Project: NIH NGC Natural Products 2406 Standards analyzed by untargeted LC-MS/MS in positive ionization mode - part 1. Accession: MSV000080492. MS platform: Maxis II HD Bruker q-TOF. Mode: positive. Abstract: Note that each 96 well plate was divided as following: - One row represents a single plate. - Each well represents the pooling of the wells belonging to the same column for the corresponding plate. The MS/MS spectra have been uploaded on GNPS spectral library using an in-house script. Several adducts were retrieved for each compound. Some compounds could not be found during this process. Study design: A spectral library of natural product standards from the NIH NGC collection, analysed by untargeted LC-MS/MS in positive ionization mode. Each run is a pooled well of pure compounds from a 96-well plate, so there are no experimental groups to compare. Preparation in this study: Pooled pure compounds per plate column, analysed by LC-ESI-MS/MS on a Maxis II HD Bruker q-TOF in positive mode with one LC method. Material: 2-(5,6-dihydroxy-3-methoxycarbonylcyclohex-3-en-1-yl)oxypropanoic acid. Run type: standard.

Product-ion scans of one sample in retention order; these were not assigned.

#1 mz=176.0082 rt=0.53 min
strong (>30%): 95.0085
medium (5-30%): 104.0136 116.0053 86.0025 86.9938 125.0092 146.0115
weak (<5%): 100.9757 86.9783 106.9982 88.0874 76.9965 100.0206 77.9856 102.0144 118.0002 79.0196 99.9872 95.8736 104.9005

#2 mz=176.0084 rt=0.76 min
strong (>30%): 95.0092 116.0037 104.0130 86.0048 107.0002
medium (5-30%): 95.9966 86.9942 76.9962 146.0051 77.9868 120.0051 79.0227 125.9999 108.0023 97.0027 87.9280

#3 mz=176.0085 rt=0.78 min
strong (>30%): 95.0088 104.0133 86.0036 116.0056
medium (5-30%): 76.9933 146.0076 96.0038 95.0562 89.9828 97.9948 117.9996 116.9985 86.9860
weak (<5%): 98.0185

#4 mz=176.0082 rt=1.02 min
strong (>30%): 95.0087 104.0139 116.0091 125.0090 76.9993 86.0032
medium (5-30%): 96.0034 146.0099 105.0132 94.9724 117.9994 103.9967 117.0072 120.9639 85.8747 106.9988 85.9799 87.9296
weak (<5%): 95.0844

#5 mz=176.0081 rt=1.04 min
strong (>30%): 95.0092 86.0036 104.0135
medium (5-30%): 116.0045 107.0043 96.0027 125.0113 105.0151 136.9945 114.0168 85.9455 76.9967 94.9845 146.0041
weak (<5%): 77.9842 138.0110 72.9931 86.9896 138.9908 154.9675 118.9491 156.9764

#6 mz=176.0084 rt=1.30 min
strong (>30%): 95.0091 116.0070
medium (5-30%): 104.0141 146.0052 86.9933 86.0032 152.9936 86.0554
weak (<5%): 94.9388 146.9763 110.9930 125.0126 100.9828 116.9959 120.9314 95.1247

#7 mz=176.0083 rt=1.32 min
strong (>30%): 95.0095 104.0134
medium (5-30%): 76.9991 96.0020 86.0032 116.0049 94.9908 72.9928 95.0777 96.9957 146.0086
weak (<5%): 100.9458 108.9942 104.9827 87.9955 77.9856

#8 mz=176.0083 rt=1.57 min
strong (>30%): 95.0107 86.0026 104.0147
medium (5-30%): 136.9991 76.9955 96.0022 146.0121 106.9994 116.0075 86.9996 87.9286
weak (<5%): 125.0135 126.0092 167.0250

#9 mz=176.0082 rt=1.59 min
strong (>30%): 95.0098 116.0078 86.0045 104.0152
medium (5-30%): 125.0123 103.9991 86.9939 76.9977 80.0598 85.9896 77.9964 107.0001 87.9787 114.9927 117.0059
weak (<5%): 94.9776 86.9758 95.9993 109.9866 146.0139 108.0108 107.0690 85.9421 156.9847 104.0853

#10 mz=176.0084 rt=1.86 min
strong (>30%): 95.0094 104.0143 116.0066
medium (5-30%): 146.0074 86.0031 76.9995 86.9951 95.9988 77.9892 108.9957 85.9094 95.0303 98.8820 99.9885
weak (<5%): 125.0087 79.9932 109.9872 117.0043 118.9457 102.9539 120.9645 100.9379

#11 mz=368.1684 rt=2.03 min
strong (>30%): 197.1055 125.0593 153.0534 198.1131 350.1621 124.0743 125.0838
medium (5-30%): 196.0997 110.0598 97.0634 152.1067 96.0794 171.0660 154.0571 82.0431 351.1675 93.0348 180.1046 87.0461 170.9592 247.0982 138.0908 210.1223 134.0954 324.1874
weak (<5%): 304.1523 332.1510 157.0746 82.0633 136.0796 137.9339 350.0717 170.1129 199.1144 116.0635 98.0879

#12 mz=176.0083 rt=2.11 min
strong (>30%): 95.0094
medium (5-30%): 104.0121 86.0033 86.9903 96.0007 116.0067 146.0068
weak (<5%): 76.9974 94.9020 117.9977 107.0740 118.0639 95.0849 77.9858 137.0020 118.9402 105.0078 125.0119 81.9966

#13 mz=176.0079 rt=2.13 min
strong (>30%): 95.0096
medium (5-30%): 116.0069 104.0150 86.0026 86.9941 76.9991 125.0084 96.0067
weak (<5%): 78.9937 87.0726 90.0004 146.0007 118.9894 77.9863 81.9759 137.0021 107.0001 97.0038 86.8822 118.9483 79.0196 97.8737

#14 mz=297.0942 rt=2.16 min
strong (>30%): 297.0978 146.0089
medium (5-30%): 116.0062 95.0084 185.0190 176.0118 167.0017 194.9990 255.0076 137.0029 203.0286 134.9818 194.9602 126.0075 176.9854 116.1272 125.0093 154.9991 148.9954 219.0326 183.0238 117.0077 121.0270 99.9910 146.9989
weak (<5%): 231.0133 110.9675 253.0407 243.0192 171.0010 213.0099

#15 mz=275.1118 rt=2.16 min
strong (>30%): 153.0564 121.0278 93.0352 79.0563 125.0594
medium (5-30%): 147.0439 81.0707 97.0649 197.0407 94.0399 198.0377 143.0055 170.9992 152.9843 122.0339 227.0342 197.0820 88.9938 167.9998 225.0794 100.0004 77.0430 139.0457 215.0251 169.0884 116.0126 151.0064 125.0019 87.0454 165.0543 119.0501 206.9864 111.0466 219.0655 193.0471 105.0719

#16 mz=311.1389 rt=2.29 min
strong (>30%): 311.1407 282.0990 131.0733
medium (5-30%): 295.1098 281.0945 144.0801 132.0770
weak (<5%): 296.1165 309.1212 283.1084 145.0784 267.0797 158.0966 159.0947 295.0767 190.0515 265.0983 239.0844 241.0909 237.1078 211.0881 266.0691 240.0924 236.1070 296.0729 205.0961 213.1055 145.0511 172.9611 236.0866 130.0643 119.0726 209.0768 268.1003 207.0832 178.1135

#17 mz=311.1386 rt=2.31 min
strong (>30%): 311.1405 131.0733 282.1008
medium (5-30%): 295.1087 281.0942 283.1036 296.1143 241.0933
weak (<5%): 144.0779 145.0894 267.0773 211.0910 132.0742 156.0807 249.1027 239.0858 146.0861 309.1248 269.0901 159.0978 158.0994 130.0683 158.0687 257.0929 268.0950 253.0605 263.0829 236.0988 297.1133 146.0589 251.0782 143.0697 105.0555 113.8935 190.9639 223.0833

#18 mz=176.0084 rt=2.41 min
strong (>30%): 95.0092 104.0141 86.0033 116.0064
medium (5-30%): 86.9945 146.0071 76.9970 125.0125 97.0011
weak (<5%): 89.9832 96.0145 118.0019 120.9650 137.0001 106.9985 126.0081 109.9886 126.9747 86.0440 123.0899 79.0208 87.9271

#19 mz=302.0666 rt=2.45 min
strong (>30%): 302.0671 259.0513 230.0421
medium (5-30%): 258.0374 241.0369 216.0313 214.0486 242.0524 213.0405 287.0475 274.0744 188.0385 273.0625 160.0436 257.0319 155.0216 172.0527 217.0375 141.0629 172.0871 286.0364 231.0539 146.9964 225.0084
weak (<5%): 216.0638 165.0074 164.0148 170.0162 198.0615 244.0660 123.1157 152.9696 260.0461 257.0620 240.0297 181.0758

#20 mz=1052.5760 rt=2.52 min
strong (>30%): 366.1899
medium (5-30%): 367.1924 264.1573
weak (<5%): 166.0825 348.1781 268.1168 292.1528 368.1954 265.1595

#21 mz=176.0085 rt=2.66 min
strong (>30%): 95.0093 104.0142 86.0037 116.0054
medium (5-30%): 146.0057 86.9935 106.9997 76.9975 125.0098 96.0012
weak (<5%): 69.9880 121.9909 116.9922 97.0064 94.9751 137.0015 77.0410 87.9275 90.9828 86.0260 88.0650 118.9822 118.0000 77.9853 138.9680 94.8915 79.9649

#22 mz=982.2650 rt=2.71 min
strong (>30%): 483.1320 153.0187
medium (5-30%): 465.1208 195.0299 484.1339 163.0751 162.0686 437.1215 433.0949 131.0497 149.0235 137.0600 419.1184 435.1074 177.0570 257.0405 466.1245 147.0450 329.0693 241.0505 133.0295 283.0988 407.1148
weak (<5%): 271.0993 301.1085 179.0698 485.1394 311.0579 161.0585 379.1188 154.0201 167.0297 387.0922 135.0438 341.0647 436.1017

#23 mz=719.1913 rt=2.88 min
strong (>30%): 153.0181 271.0599 423.0718
medium (5-30%): 297.0396 557.1462 269.0451 405.1349 431.1133 231.0662 424.0744 403.1225 154.0196 241.0497 556.1431 177.0152 270.0490
weak (<5%): 558.1503 161.0609 298.0434 272.0638 404.1194 406.1327 405.0612 289.0658 195.0331 659.1006 660.1058 127.0395 529.1547 227.0368 173.0636 430.1014 521.0801 272.0190 317.0272 402.1152

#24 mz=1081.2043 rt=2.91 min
strong (>30%): 541.1143 415.0823 387.0872
medium (5-30%): 542.1158 389.1021 416.0843 390.1086 388.0911
weak (<5%): 543.1144 153.0171 435.0703 417.0867 231.0636 434.0677 311.0576

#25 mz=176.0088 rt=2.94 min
strong (>30%): 95.0083 86.0028 104.0132
medium (5-30%): 116.0066 146.0071 86.9926 137.0017 125.0105
weak (<5%): 86.0225 108.0190 79.0214 94.9734 77.9880 76.9986 97.0048 107.1062 160.0803 82.0067 92.9476

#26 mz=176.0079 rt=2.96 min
strong (>30%): 95.0096 104.0154
medium (5-30%): 125.0120 116.0051 86.0039 76.9970 86.9966 146.0106 95.9987 77.9893
weak (<5%): 108.9972 106.9980 91.9771 118.9507 75.9801 102.9525 97.0044 116.9950

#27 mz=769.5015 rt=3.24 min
strong (>30%): 233.1544 185.1337 215.1446
medium (5-30%): 187.1472 251.1614 234.1574 203.1434 145.1021 119.0839 105.0679 131.0878 205.1605 159.1180 143.0856 159.0825 197.1298 149.1233 146.0695 155.0847 149.0965 107.0470 91.0531 367.2580 145.0677
weak (<5%): 147.1177 122.1075 357.2668 186.1416 133.0984 81.0688 109.0998 177.1596 261.0797 215.1049 214.9848 259.1679

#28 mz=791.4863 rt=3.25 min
strong (>30%): 407.2438 291.1590
medium (5-30%): 408.2456
weak (<5%): 205.1617 187.1433 203.1353 309.1403 175.1518 274.1553 397.2466 147.0796 116.0688 123.0757 215.1704 292.1675 706.0353 736.1761 409.1574 409.2328 472.2421 229.0785 547.0380 407.8953 133.1024 247.0583 289.1376 403.2044 173.1322 719.4537 306.9535 413.0625 291.2633 631.2916 409.2942

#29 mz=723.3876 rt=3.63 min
strong (>30%): 341.1775 359.1860 173.1331 723.3966 255.1403 201.1298 377.1934 141.0551 687.3836 213.1282 159.1176 323.1659 253.1231
medium (5-30%): 219.1374 705.3879 209.1325 131.0836 214.1369 185.1326 265.1813 171.1176 313.1819 191.1436 163.1152 299.1643 669.3589 197.1260 378.2027 281.1174 189.0877 297.1838 395.2039 298.1942 255.1907 660.3945 349.1672

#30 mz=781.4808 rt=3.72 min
strong (>30%): 391.2473 191.1801 331.2267
medium (5-30%): 141.0545 135.1165 332.2294 392.2566 192.1833 95.0876 235.1357 99.0076 109.1015
weak (<5%): 159.0837 121.1021 133.1019 203.1781 221.1202 123.0422 122.1020 93.0650 313.1910 141.0301 135.0269 153.0525 331.1791 97.1021 123.0289 209.1174 107.0831 97.0308 142.0573 177.1614 191.2433 184.1068 150.1355 190.8699

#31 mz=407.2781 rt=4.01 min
strong (>30%): 131.0839 215.1414 187.1493 105.0710 145.1007 91.0534 173.1326 185.1317 203.1421 143.0845 158.1103 159.0821 197.1340
medium (5-30%): 173.0969 172.1280 121.0666 117.0690 145.0640 147.1156 95.0817 157.0981 141.0683 135.0782 119.0841 233.1574 81.0674 301.2167 159.1162 129.0708 133.1013 131.0587 110.0692 188.1538 130.0782 155.0897 107.0846

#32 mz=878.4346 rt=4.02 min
strong (>30%): 399.1824
medium (5-30%): 330.1112 368.1642 400.1855 369.1698 453.1913
weak (<5%): 337.1444 331.1164 357.1351 343.1207 326.1156 338.1493 454.1944 384.1581 316.0931 315.0865 353.1410 299.0910 370.1738 312.1010 329.1061 354.1448 313.1069 323.1288 341.1780 401.1897 328.0941 339.1239 339.1582 327.1251 344.1225

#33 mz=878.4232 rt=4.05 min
strong (>30%): 399.1812
medium (5-30%): 368.1674 330.1134 369.1672 400.1853 326.1165 453.1918 312.1019 337.1458 353.1335 331.1118 327.1205 354.1397 323.1281 315.1003 357.1284
weak (<5%): 370.1733 330.0439 401.1879 316.0929 299.0891 307.1345 341.1761 449.2445 343.1178 293.1122 338.1466 284.0677 399.0848 281.0779 371.1822 316.0489 269.8273 297.1087 344.1120 395.4452

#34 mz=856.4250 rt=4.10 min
strong (>30%): 439.2127 440.2164
medium (5-30%): 457.2231
weak (<5%): 458.2264 441.2188 393.1699

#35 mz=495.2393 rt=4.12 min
strong (>30%): 417.2303 316.1328
medium (5-30%): 301.1085 418.2341 285.1134 402.2066 347.1524 317.1358 386.2122 315.1249 302.1131 242.0959
weak (<5%): 317.1039 286.1188 332.1286 355.1564 273.1149 270.0897 258.0892 300.0995 271.0974 286.0841 387.1827 331.1227 403.2099 241.0872 345.1346 371.1888 348.1548 370.1815 356.1619 257.0819 387.2095 299.0916 346.1422 284.1050

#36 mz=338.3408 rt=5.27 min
strong (>30%): 114.0926 95.0856 137.1355 125.1045 83.0874 135.1165 86.0961 93.0713 240.2346 81.0686 254.2899 79.0537 163.1497 149.1298 109.1060 93.9006 107.0838 321.3156 111.0824 100.0793 167.1466 84.0832 124.1017 304.3085 181.1610 233.2350 198.2249 121.1012 86.0476 177.1629 280.2911 101.0789
medium (5-30%): 191.1855 265.2545 296.3311 303.2982

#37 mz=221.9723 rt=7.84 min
strong (>30%): 149.1346 107.0883 121.1001 152.9498 81.0706
medium (5-30%): 154.9715 205.1969 91.0505 159.9466 105.0493 104.9203 139.9706 162.9527 100.9296 192.9603 79.0522 119.0617 141.9594 135.1205 102.9172 153.9819 180.9513 119.0854 125.9639 134.9592 113.9612 137.9536 142.9523 82.9415 167.9097
weak (<5%): 206.2019

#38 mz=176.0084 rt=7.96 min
strong (>30%): 95.0085 116.0052
medium (5-30%): 86.0026 104.0128 125.0098 146.0071 96.0069 106.9997 76.9965 86.9896
weak (<5%): 117.9986 137.0002 77.9892 108.9954 129.0009 120.9649 78.9936 87.9986 136.9592 70.9863 109.9856 97.0074 87.9827 109.0207 107.9957 94.9770 79.9869 123.0113 99.0030 96.9295 97.9962

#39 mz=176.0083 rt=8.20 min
strong (>30%): 95.0083 116.0052 104.0151 86.0047 146.0067 86.9942
medium (5-30%): 76.9988 95.9997 137.0033 118.9463 97.9950 116.9954 97.0044 105.0125 77.9874 87.9976 137.1574 125.0079 107.0022
weak (<5%): 95.0798 142.0863 109.9873 155.9783 136.9602

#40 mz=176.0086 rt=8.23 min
strong (>30%): 95.0088 86.0038 104.0160 116.0069 76.9974 77.9876
medium (5-30%): 86.9985 125.0111 146.0068 95.9982 95.0845 98.0008 95.0713 92.9590 97.0005 110.9998 105.0143 89.9798 78.9851 137.0021 117.0066 147.0010 138.9710 160.0238 87.1041
weak (<5%): 154.9703 86.0640

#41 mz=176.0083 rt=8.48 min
strong (>30%): 95.0101 86.0045 116.0053 104.0152
medium (5-30%): 95.9992 86.9965 87.9923 146.0123 107.0023 116.1413 138.9982 109.0244 105.0153 117.0009 134.0174 125.0096 121.0683
